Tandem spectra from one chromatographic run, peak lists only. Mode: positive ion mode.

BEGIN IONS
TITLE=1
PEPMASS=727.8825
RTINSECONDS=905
586.517 100
587.521 40
568.507 39
285.257 15
362.303 15
569.509 14
588.524 14
550.495 11
302.286 11
292.265 10
709.525 7
326.304 6
266.247 6
363.309 5
691.511 5
330.275 5
344.295 4
648.469 4
END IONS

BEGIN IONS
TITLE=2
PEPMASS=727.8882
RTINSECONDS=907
586.518 100
587.520 41
568.508 33
362.304 23
285.257 18
569.512 15
588.525 14
550.496 14
302.285 10
551.499 10
266.248 9
570.513 8
326.306 8
552.506 6
207.211 5
363.306 5
300.266 5
648.471 5
END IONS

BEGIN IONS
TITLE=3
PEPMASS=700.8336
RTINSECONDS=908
559.507 100
560.510 45
306.278 13
561.516 11
572.502 8
279.268 6
573.507 5
562.518 5
586.522 5
395.256 4
587.516 4
455.206 3
END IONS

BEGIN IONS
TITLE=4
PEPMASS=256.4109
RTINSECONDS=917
256.263 100
END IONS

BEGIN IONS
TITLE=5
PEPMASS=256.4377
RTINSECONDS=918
166.288 100
200.201 89
END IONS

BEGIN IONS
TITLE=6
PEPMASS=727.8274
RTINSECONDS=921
586.518 100
587.522 52
568.505 41
569.511 21
362.305 20
550.497 19
285.259 17
302.284 16
266.248 13
588.522 12
207.211 10
709.525 7
551.499 6
648.468 6
463.341 6
344.298 6
231.208 5
303.287 5
END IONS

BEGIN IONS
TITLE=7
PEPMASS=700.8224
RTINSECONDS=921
559.508 100
560.511 38
561.513 17
306.278 11
554.490 6
586.520 6
423.248 6
573.503 5
279.268 5
572.505 5
280.275 5
302.283 4
587.516 4
262.256 4
395.255 4
438.295 3
574.517 3
END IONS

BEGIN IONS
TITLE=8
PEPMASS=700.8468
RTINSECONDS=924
559.507 100
560.510 40
561.516 18
306.278 11
572.495 9
393.241 7
573.499 6
279.265 6
586.519 5
438.297 4
602.441 3
562.508 3
536.474 3
554.489 3
262.262 3
END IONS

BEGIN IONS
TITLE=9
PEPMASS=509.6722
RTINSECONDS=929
237.221 100
219.210 49
255.232 20
238.223 15
473.435 14
220.214 8
181.158 8
163.149 6
477.260 6
256.235 6
339.288 6
434.273 5
474.436 4
167.144 4
149.134 4
433.272 4
455.422 3
177.163 3
END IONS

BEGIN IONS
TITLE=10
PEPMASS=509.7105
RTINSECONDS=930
237.221 100
219.211 47
255.232 25
238.225 20
473.433 18
220.214 9
339.289 8
433.270 7
474.437 6
477.260 6
491.445 5
167.142 5
455.419 5
163.149 4
256.235 4
381.167 4
195.174 4
337.175 4
END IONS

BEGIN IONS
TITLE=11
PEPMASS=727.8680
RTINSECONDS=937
586.518 100
568.507 53
587.521 49
362.305 23
569.511 20
285.258 17
550.498 15
588.527 13
302.284 12
266.249 9
344.295 8
551.498 8
207.212 7
363.309 5
570.518 5
292.265 5
286.261 4
648.473 4
END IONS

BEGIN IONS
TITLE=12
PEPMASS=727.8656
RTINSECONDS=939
586.518 100
568.507 36
587.521 34
569.511 19
285.258 18
362.304 17
550.498 15
588.525 14
302.283 9
266.248 8
709.529 7
363.309 6
292.263 6
344.296 6
551.499 6
570.515 5
286.260 4
207.211 4
END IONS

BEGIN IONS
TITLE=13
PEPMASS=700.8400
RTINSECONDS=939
559.507 100
560.511 47
561.515 11
306.279 11
586.517 9
279.266 8
573.504 4
177.164 4
572.502 4
438.297 3
554.490 3
336.288 3
558.536 3
420.286 3
321.280 2
END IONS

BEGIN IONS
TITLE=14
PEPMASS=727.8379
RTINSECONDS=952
586.518 100
587.521 40
568.506 38
569.510 19
550.497 16
362.305 16
285.256 14
302.284 14
286.260 11
588.527 10
292.262 9
551.504 7
395.254 6
207.211 6
570.520 6
266.248 5
538.491 4
709.526 4
END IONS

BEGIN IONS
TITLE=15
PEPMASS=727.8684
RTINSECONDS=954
586.518 100
587.522 48
568.508 46
395.254 18
550.496 16
285.257 15
362.305 14
302.284 13
569.510 13
588.528 13
292.263 9
551.499 8
266.248 7
648.476 7
207.211 6
344.293 5
286.261 5
363.311 5
END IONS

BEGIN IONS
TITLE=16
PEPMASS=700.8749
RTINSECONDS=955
559.507 100
560.511 47
561.514 16
306.279 7
279.268 7
586.519 6
395.254 5
587.516 5
350.257 4
573.509 4
568.506 4
307.281 4
405.210 4
572.498 4
353.308 3
359.245 3
438.293 3
562.517 3
END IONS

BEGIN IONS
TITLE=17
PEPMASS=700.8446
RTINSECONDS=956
559.507 100
560.510 47
306.277 12
561.515 10
279.270 7
395.251 5
572.504 5
562.520 5
348.285 4
239.232 4
261.260 4
263.236 3
693.517 3
313.271 3
624.948 3
369.153 3
573.500 3
353.265 3
END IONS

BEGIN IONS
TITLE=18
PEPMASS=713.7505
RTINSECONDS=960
572.502 100
586.518 53
574.517 49
554.491 47
285.258 31
573.505 30
568.506 30
587.520 27
302.284 27
556.504 23
348.291 22
555.494 16
550.498 14
362.306 13
286.260 13
569.514 12
575.522 12
207.211 11
END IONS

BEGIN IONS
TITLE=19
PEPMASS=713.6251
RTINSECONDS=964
572.503 100
586.519 75
568.509 42
574.516 42
554.492 40
573.504 37
285.256 36
587.521 26
575.519 25
348.290 25
556.508 21
302.286 19
555.496 16
536.481 15
557.509 13
550.497 12
362.304 12
569.511 12
END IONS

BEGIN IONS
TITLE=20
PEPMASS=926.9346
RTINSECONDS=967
628.345 100
908.566 54
909.569 40
629.352 31
610.336 27
910.570 23
830.481 20
568.323 17
285.150 17
472.304 17
233.117 14
490.241 14
439.287 13
470.290 13
207.100 13
437.270 13
611.337 12
421.274 12
END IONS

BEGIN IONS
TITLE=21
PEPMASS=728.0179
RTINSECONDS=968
586.519 100
568.508 51
587.522 50
588.529 25
550.497 23
569.510 21
362.304 21
589.532 13
285.258 13
302.284 12
570.518 10
207.209 10
551.501 9
292.264 9
363.305 7
344.295 6
666.484 6
286.261 5
END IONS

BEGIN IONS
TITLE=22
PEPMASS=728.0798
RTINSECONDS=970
586.518 100
587.521 64
568.507 57
285.258 29
569.510 28
588.530 27
362.306 23
550.497 21
302.283 16
570.518 12
292.262 11
207.210 10
589.536 9
551.500 9
709.527 9
266.247 6
373.277 6
363.306 5
END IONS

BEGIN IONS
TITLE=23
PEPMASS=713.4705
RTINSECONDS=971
572.502 100
586.518 93
574.517 57
554.493 46
573.504 43
285.257 34
587.523 33
302.283 33
568.506 32
556.504 26
348.290 24
536.480 23
588.526 19
569.511 15
555.493 15
559.507 14
362.308 14
575.523 14
END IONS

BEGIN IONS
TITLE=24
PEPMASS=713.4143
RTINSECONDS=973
572.501 100
586.517 89
574.517 63
554.491 49
587.521 39
568.508 38
573.504 34
556.505 31
285.256 30
536.481 25
348.289 24
302.284 23
575.522 19
569.510 19
362.305 18
550.497 15
588.524 15
559.508 14
END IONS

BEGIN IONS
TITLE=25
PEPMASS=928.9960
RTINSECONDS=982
910.581 100
911.584 66
570.340 23
912.589 21
892.572 20
552.331 19
586.334 19
832.501 17
814.487 13
437.268 13
571.345 12
893.573 12
246.096 11
550.318 10
568.324 9
913.589 9
613.355 9
534.322 8
END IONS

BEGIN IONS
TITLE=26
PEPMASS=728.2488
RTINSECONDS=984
586.517 100
568.507 50
588.531 49
587.521 47
569.511 19
285.257 19
362.305 18
550.495 18
589.536 16
570.519 16
302.285 13
207.210 11
266.248 9
571.527 8
364.318 8
551.499 8
292.263 7
590.537 7
END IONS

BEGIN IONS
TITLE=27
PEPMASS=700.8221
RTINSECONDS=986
559.508 100
560.511 34
279.268 11
561.517 7
306.277 6
573.505 5
572.504 5
395.254 4
588.528 4
562.522 4
554.488 3
574.513 3
586.518 3
321.278 3
302.285 2
377.321 2
307.279 2
349.293 2
END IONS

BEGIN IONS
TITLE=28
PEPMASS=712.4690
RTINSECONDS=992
586.518 100
572.501 85
587.519 38
554.491 34
568.507 32
285.257 31
574.518 30
573.506 28
302.284 24
550.496 23
348.288 22
569.512 19
536.478 18
362.303 18
555.494 17
207.210 15
538.497 14
330.280 12
END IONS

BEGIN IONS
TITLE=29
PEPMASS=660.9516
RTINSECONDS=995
617.489 100
618.494 53
279.268 38
395.254 36
521.491 23
619.492 16
297.281 12
522.498 11
180.042 11
280.275 10
281.283 9
173.021 9
165.164 8
339.324 8
519.516 8
515.384 8
637.531 8
396.259 8
END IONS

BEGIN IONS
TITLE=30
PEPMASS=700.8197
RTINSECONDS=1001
559.508 100
560.511 45
561.515 15
306.279 8
586.520 6
395.254 5
279.267 5
573.512 5
261.260 3
562.522 3
587.525 3
589.536 3
575.510 3
438.298 3
END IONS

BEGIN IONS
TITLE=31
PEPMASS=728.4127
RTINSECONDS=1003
586.518 100
588.533 78
587.521 59
568.508 45
570.523 40
589.536 32
569.511 28
285.258 25
550.497 24
362.305 20
302.284 20
571.526 12
304.300 11
363.307 11
552.512 10
266.248 10
207.210 9
292.263 9
END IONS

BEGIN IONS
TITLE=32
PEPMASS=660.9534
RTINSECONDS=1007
617.489 100
618.491 47
279.268 43
395.255 35
619.494 13
261.257 13
297.277 12
173.020 10
396.258 9
281.282 9
280.271 9
263.274 8
519.514 7
521.492 6
377.244 6
221.227 6
180.041 5
522.500 5
END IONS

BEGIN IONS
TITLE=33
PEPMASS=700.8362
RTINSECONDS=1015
559.507 100
560.510 36
561.514 12
588.532 7
306.277 7
279.270 7
586.520 6
587.521 5
554.493 5
572.502 5
562.515 4
438.296 4
575.519 4
543.469 3
261.256 3
563.509 3
278.246 3
558.532 3
END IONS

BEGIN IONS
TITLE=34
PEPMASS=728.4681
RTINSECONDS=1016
586.518 100
588.533 66
568.506 37
587.522 35
589.537 31
570.522 28
362.305 21
569.510 17
550.497 12
660.530 12
302.284 12
285.258 11
304.300 11
552.508 10
344.295 9
364.319 9
571.526 8
266.248 6
END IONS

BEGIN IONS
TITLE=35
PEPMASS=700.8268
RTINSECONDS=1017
559.507 100
560.512 37
306.278 11
561.515 11
572.503 8
573.503 5
574.513 4
279.266 4
562.519 3
307.284 3
554.490 3
630.850 3
395.252 3
261.258 3
310.281 2
END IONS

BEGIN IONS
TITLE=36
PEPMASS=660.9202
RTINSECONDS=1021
617.488 100
618.491 47
279.269 35
395.254 34
263.273 15
261.257 12
521.494 12
297.279 11
281.282 11
280.270 11
377.247 9
207.211 8
235.243 8
619.493 8
221.225 8
173.023 7
519.511 7
223.242 7
END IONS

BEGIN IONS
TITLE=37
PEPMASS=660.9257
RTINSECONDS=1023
617.489 100
395.255 42
618.492 37
279.269 30
261.259 10
263.273 9
297.277 9
619.497 9
280.272 8
521.491 8
173.021 7
519.510 7
281.284 7
282.290 7
377.249 5
193.193 5
221.225 5
240.240 5
END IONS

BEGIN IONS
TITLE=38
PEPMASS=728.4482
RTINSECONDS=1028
586.518 100
588.533 93
587.521 42
568.507 41
570.522 39
589.536 28
304.298 20
362.305 19
302.283 18
550.498 18
569.512 17
285.257 16
571.522 13
266.248 12
552.513 10
660.527 10
292.262 10
590.541 10
END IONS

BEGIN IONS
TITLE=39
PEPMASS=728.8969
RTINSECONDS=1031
586.519 100
588.533 72
587.520 51
568.506 42
570.523 42
589.538 32
362.305 28
285.257 22
552.510 20
571.526 20
304.298 16
660.531 14
550.496 13
302.284 13
292.264 12
344.295 11
569.510 10
661.534 10
END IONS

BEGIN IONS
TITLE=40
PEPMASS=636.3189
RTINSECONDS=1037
269.284 100
593.488 61
285.278 32
383.256 25
327.182 22
270.285 21
594.493 21
495.476 18
591.473 15
592.478 15
496.480 13
255.269 12
211.241 11
325.180 10
339.289 8
271.264 7
345.193 7
365.247 7
END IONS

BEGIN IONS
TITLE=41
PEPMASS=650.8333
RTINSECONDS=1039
509.491 100
510.494 38
511.499 17
268.262 11
605.486 10
269.267 6
279.269 6
495.478 5
285.277 5
309.277 5
496.487 5
269.287 5
225.219 5
272.169 4
END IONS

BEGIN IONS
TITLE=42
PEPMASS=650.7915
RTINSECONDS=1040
509.493 100
510.495 48
268.263 12
512.496 10
279.265 7
554.066 6
635.611 6
383.253 6
285.281 5
612.335 5
511.500 5
634.518 5
495.476 5
605.487 5
END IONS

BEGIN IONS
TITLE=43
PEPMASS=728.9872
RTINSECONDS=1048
588.534 100
586.517 73
587.522 41
570.522 41
362.305 33
589.536 32
568.510 23
571.525 22
304.300 22
285.258 19
552.513 14
569.510 13
550.496 13
726.580 12
590.535 12
302.284 11
266.247 9
364.318 8
END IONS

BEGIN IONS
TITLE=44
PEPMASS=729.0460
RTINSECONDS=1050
588.534 100
586.518 80
570.523 45
589.538 35
587.521 27
362.305 27
568.508 26
571.528 25
304.301 22
285.258 20
302.285 17
590.539 16
569.511 13
552.513 13
364.320 11
266.247 10
550.496 10
344.294 8
END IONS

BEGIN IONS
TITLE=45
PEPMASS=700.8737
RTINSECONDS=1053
559.507 100
560.510 39
561.516 15
306.279 7
279.268 6
263.242 5
562.524 5
554.487 4
539.499 4
280.260 3
572.501 3
574.513 3
558.523 3
END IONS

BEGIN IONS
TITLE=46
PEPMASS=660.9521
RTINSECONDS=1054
617.488 100
618.492 39
395.254 37
279.267 35
281.283 14
297.278 13
261.259 12
619.496 11
263.272 9
280.272 8
396.260 8
180.043 8
173.022 6
521.493 6
650.510 5
519.507 5
262.262 5
651.510 5
END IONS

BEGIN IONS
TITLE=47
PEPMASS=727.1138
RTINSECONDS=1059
588.532 100
586.517 74
570.523 59
589.536 44
568.506 43
304.300 27
571.526 25
587.521 25
362.305 24
550.498 22
660.533 21
569.510 18
285.259 13
250.144 12
292.260 10
303.286 10
363.309 9
552.514 9
END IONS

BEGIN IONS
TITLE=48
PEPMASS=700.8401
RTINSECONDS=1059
559.507 100
560.512 47
561.518 17
306.280 12
562.516 8
279.269 7
261.257 7
568.505 7
589.533 7
587.521 6
307.285 6
572.503 5
END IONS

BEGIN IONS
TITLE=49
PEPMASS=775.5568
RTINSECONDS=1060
602.512 100
584.503 67
603.517 38
585.506 37
604.523 27
566.492 25
567.495 24
586.516 20
318.281 14
559.509 9
270.242 9
616.527 9
614.552 8
725.520 7
209.191 7
605.529 6
726.533 6
249.219 6
END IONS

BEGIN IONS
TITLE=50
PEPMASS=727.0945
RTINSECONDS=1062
588.533 100
586.518 66
570.523 37
587.523 34
589.537 31
568.507 28
362.306 22
304.299 17
285.256 14
552.510 14
550.495 13
571.524 13
266.247 12
363.307 10
250.144 10
302.284 10
292.265 8
569.511 7
END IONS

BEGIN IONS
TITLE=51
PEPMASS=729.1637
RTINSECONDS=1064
588.534 100
586.517 58
726.581 48
589.537 42
570.522 38
727.585 34
587.519 30
568.507 26
362.305 21
552.513 17
571.527 16
304.300 16
569.509 15
550.497 12
266.246 10
285.257 10
590.544 10
364.320 9
END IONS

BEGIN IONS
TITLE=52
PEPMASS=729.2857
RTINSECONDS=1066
588.533 100
570.521 47
586.517 42
589.537 37
587.522 30
362.304 25
304.298 23
571.530 19
568.507 19
727.581 13
364.321 12
552.509 12
302.283 11
285.257 11
590.539 11
726.584 9
553.515 8
569.512 8
END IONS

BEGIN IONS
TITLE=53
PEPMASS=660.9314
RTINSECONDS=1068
617.489 100
279.268 39
618.491 36
395.255 34
263.273 15
280.271 12
619.498 10
173.021 9
261.258 8
650.506 7
297.280 6
521.494 6
299.292 6
281.283 5
233.224 5
180.042 5
223.240 5
396.260 5
END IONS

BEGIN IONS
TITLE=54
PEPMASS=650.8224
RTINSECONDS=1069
509.492 100
510.495 45
511.504 11
268.262 5
269.279 5
605.489 5
END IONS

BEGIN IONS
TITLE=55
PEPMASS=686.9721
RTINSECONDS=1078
395.254 100
643.507 43
547.507 43
279.269 27
305.284 27
660.528 22
644.503 21
548.508 21
661.534 17
396.259 15
173.020 13
307.298 12
249.257 10
280.267 10
282.280 10
545.528 10
205.193 10
180.042 9
END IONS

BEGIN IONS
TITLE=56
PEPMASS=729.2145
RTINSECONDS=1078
588.533 100
586.518 50
570.523 48
589.536 29
571.526 22
362.305 21
587.521 18
552.509 18
285.257 16
568.505 15
590.543 14
553.517 13
304.299 12
302.285 11
344.295 9
305.303 9
266.246 8
364.321 8
END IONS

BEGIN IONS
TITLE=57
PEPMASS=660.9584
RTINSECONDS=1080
617.489 100
279.267 44
395.254 31
618.492 27
297.280 13
396.258 13
261.257 12
619.495 11
263.272 9
519.513 9
173.020 9
636.528 9
180.042 7
280.271 7
658.516 7
281.283 7
377.245 7
225.221 7
END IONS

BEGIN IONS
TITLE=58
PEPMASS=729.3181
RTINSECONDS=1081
588.534 100
570.522 62
586.519 45
589.536 40
285.258 20
304.299 20
587.521 20
362.305 18
552.512 17
571.527 17
590.542 14
568.506 12
711.546 10
364.320 9
550.498 9
618.496 9
572.531 8
569.511 7
END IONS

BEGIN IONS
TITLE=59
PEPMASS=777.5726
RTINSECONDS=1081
604.529 100
586.516 76
605.532 39
587.521 32
568.507 23
606.534 14
569.513 11
318.279 10
283.243 9
301.251 9
588.530 8
607.536 7
616.529 7
570.522 6
727.535 6
537.479 5
709.527 5
728.541 5
END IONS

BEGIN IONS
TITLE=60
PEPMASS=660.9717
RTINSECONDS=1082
617.489 100
395.255 43
618.491 41
279.267 30
261.257 13
280.270 12
396.257 11
297.278 11
221.225 10
263.272 10
377.245 9
619.495 8
360.220 8
372.739 7
636.534 6
298.284 6
650.514 6
173.022 6
END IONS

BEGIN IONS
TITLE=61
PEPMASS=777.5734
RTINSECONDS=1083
604.529 100
586.517 85
605.535 61
587.521 31
568.509 25
318.279 18
727.535 13
569.508 9
584.503 9
660.532 8
606.538 8
598.511 8
684.499 8
588.529 7
728.544 7
745.543 7
618.499 7
709.529 7
END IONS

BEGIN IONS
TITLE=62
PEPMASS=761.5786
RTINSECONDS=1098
588.533 100
570.524 81
589.536 43
571.526 29
552.510 12
590.540 12
620.522 11
553.516 9
711.540 8
602.549 7
318.280 7
572.530 6
300.268 6
602.535 6
464.370 6
584.507 6
602.513 5
668.498 5
END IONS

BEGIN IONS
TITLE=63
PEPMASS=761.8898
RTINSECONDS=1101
570.523 100
588.533 94
589.537 48
571.526 47
318.278 17
620.523 17
570.490 15
572.531 14
552.511 14
602.513 12
590.542 10
711.547 10
553.518 9
221.187 6
621.525 6
286.272 6
586.517 6
446.366 5
END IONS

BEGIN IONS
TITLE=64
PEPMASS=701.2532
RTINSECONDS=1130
355.069 100
559.507 75
341.017 42
429.090 38
371.101 37
560.510 35
281.051 29
356.070 28
561.521 28
560.536 22
297.083 22
563.499 22
223.064 20
342.017 18
267.000 17
372.101 16
282.050 15
357.067 14
END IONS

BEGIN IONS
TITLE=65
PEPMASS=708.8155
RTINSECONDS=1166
663.453 100
607.389 90
551.328 85
664.454 44
495.266 44
608.391 43
552.330 21
665.460 11
496.267 10
609.396 7
622.518 7
553.333 6
439.203 6
497.272 5
685.434 4
577.523 4
669.437 4
419.369 4
END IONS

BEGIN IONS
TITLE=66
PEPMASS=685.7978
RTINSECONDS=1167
663.449 100
607.388 75
395.254 70
664.458 69
549.489 58
639.476 57
553.331 54
609.396 54
643.511 51
497.268 47
496.275 46
665.457 46
305.280 44
666.463 42
640.471 41
END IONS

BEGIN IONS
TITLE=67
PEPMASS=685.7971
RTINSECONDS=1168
547.502 100
643.504 95
249.257 88
609.398 85
663.457 85
561.511 82
622.514 78
280.260 77
543.478 74
577.531 70
680.477 60
395.251 58
549.487 58
660.534 58
548.512 55
639.469 52
674.542 52
END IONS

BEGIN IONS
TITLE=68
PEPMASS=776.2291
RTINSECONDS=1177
355.069 100
371.102 57
341.018 40
281.051 38
356.070 32
223.064 32
429.087 27
266.999 21
357.069 14
372.104 14
343.015 13
282.052 13
297.082 13
373.098 12
299.060 11
445.117 11
342.019 11
224.064 11
END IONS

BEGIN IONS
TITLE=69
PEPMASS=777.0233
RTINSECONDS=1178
355.070 100
281.051 58
223.063 41
371.101 39
341.018 32
356.068 30
357.069 26
429.088 25
372.100 25
445.119 17
266.999 17
342.016 16
297.081 15
267.997 15
299.063 14
343.014 12
431.083 12
430.088 12
END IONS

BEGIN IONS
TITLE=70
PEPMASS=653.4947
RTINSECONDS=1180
653.494 100
371.241 5
651.549 3
561.518 3
383.312 3
END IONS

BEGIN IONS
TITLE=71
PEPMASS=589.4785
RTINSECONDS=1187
589.479 100
531.476 11
587.465 9
306.278 8
587.497 7
533.479 4
320.294 4
532.473 4
587.539 4
END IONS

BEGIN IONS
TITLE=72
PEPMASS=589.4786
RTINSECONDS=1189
589.478 100
587.463 24
587.534 11
505.459 6
END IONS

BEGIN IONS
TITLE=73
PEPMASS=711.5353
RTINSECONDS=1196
711.536 100
663.451 5
572.505 4
607.383 4
348.285 3
593.486 3
324.295 3
575.503 3
574.552 3
END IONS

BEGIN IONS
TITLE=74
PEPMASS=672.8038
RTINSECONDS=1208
531.475 100
532.479 38
533.487 16
533.456 5
493.461 5
593.485 5
217.197 4
534.485 4
279.270 4
278.251 3
383.253 3
535.507 3
251.237 3
367.231 3
END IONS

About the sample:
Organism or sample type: Sorangium cellulosum
Acquired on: maXis 4G
Medium: P medium
Extract: culture extract
Method: auto-MS2
Strain: So ceGT47
Title: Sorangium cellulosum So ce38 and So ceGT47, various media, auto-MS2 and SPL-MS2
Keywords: myxobacteria, Sorangium cellulosum, SPL-MS2
